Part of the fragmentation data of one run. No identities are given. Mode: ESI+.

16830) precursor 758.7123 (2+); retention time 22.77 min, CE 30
data <- data.frame(mz = c(149.177, 184.073, 193.546, 239.095, 260.546, 299.061, 302.777, 302.798, 326.057, 355.069, 359.027, 375.932, 384.325, 386.341, 401.352, 703.315, 706.099, 920.316, 1044.467, 1067.505, 1110.790, 1179.422),
  y = c(19, 100, 17, 21, 17, 59, 31, 86, 19, 17, 31, 19, 37, 28, 23, 20, 26, 18, 19, 21, 18, 18))

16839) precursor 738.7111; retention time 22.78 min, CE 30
data <- data.frame(mz = c(74.097, 159.959, 211.957, 211.970, 252.273, 302.783, 302.799, 486.735, 520.981, 556.996, 570.184, 615.261, 673.968),
  y = c(16, 16, 28, 100, 14, 20, 20, 15, 16, 15, 17, 15, 15))

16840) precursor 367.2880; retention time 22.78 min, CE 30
data <- data.frame(mz = c(71.035, 129.974, 162.162, 190.058, 211.937, 211.950, 211.964, 261.761, 281.858, 302.786),
  y = c(17, 21, 18, 16, 19, 27, 100, 18, 20, 28))

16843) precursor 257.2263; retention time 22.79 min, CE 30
data <- data.frame(mz = c(55.039, 69.950, 81.070, 95.086, 109.101, 120.044, 121.101, 133.101, 135.117, 147.117, 149.132, 156.977, 161.132, 175.148, 179.206, 197.081, 211.829, 257.226),
  y = c(8, 7, 14, 12, 10, 7, 7, 12, 15, 15, 17, 7, 20, 11, 6, 8, 7, 100))

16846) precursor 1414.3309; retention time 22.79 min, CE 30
data <- data.frame(mz = c(111.965, 149.133, 284.977, 302.787, 308.191, 312.315, 369.352, 508.518, 596.675, 683.091, 713.502, 725.045, 925.455, 1029.717),
  y = c(17, 18, 18, 100, 18, 16, 29, 19, 19, 19, 25, 17, 16, 19))

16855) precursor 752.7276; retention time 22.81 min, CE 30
data <- data.frame(mz = c(67.946, 89.060, 89.064, 215.850, 231.109, 302.783, 302.804, 340.898, 353.070, 369.850, 513.790, 701.401, 738.662),
  y = c(30, 33, 28, 32, 29, 100, 64, 34, 34, 34, 33, 57, 34))

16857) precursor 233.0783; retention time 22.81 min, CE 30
data <- data.frame(mz = c(52.977, 62.092, 68.034, 71.095, 80.043, 109.101, 149.132, 151.075, 163.148, 166.945, 233.078),
  y = c(10, 13, 11, 12, 10, 12, 14, 18, 12, 11, 100))

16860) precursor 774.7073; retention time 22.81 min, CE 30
data <- data.frame(mz = c(56.040, 62.089, 66.076, 66.941, 74.097, 148.039, 155.900, 270.719, 302.794, 384.325, 401.352, 473.504, 534.724, 571.273, 673.609),
  y = c(4, 4, 4, 4, 100, 3, 4, 4, 10, 15, 7, 4, 4, 4, 4))

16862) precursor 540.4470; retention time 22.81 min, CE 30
data <- data.frame(mz = c(89.060, 133.085, 282.202, 286.121, 302.787, 404.420, 438.953, 467.182),
  y = c(100, 41, 28, 35, 100, 31, 28, 32))

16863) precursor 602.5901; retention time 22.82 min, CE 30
data <- data.frame(mz = c(53.061, 57.070, 126.028, 302.788, 330.154, 356.887, 581.308),
  y = c(69, 77, 76, 100, 81, 89, 92))

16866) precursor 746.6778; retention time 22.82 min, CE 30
data <- data.frame(mz = c(83.967, 89.060, 105.070, 117.070, 131.085, 133.086, 152.823, 184.074, 201.163, 302.799, 341.315, 355.299, 367.299, 384.325, 385.328, 401.352, 408.876, 499.130, 665.592, 703.790, 737.184, 744.545),
  y = c(2, 7, 4, 5, 4, 4, 2, 3, 2, 9, 2, 14, 3, 100, 7, 30, 2, 2, 3, 4, 3, 3))

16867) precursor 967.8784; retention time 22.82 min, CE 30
data <- data.frame(mz = c(75.034, 105.070, 118.972, 132.020, 159.897, 178.970, 201.020, 302.779, 302.800, 384.325, 385.327, 386.341, 401.354, 645.735, 655.635, 704.350, 780.847, 818.520),
  y = c(7, 16, 8, 8, 8, 8, 8, 18, 25, 100, 8, 25, 14, 10, 9, 11, 8, 9))

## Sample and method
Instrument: Thermo Q Exactive HF-X Orbitrap
Sample: method: data-dependent MS2, positive mode; run type: pooled QC; chromatography: Reversed phase; Thermo Accucore C30 (150 x 2.1mm,2.6um); material: Hep3B Cells
Project: Hep3B PNPLA3 wild type and PNPLA3(I148M) lipidomics
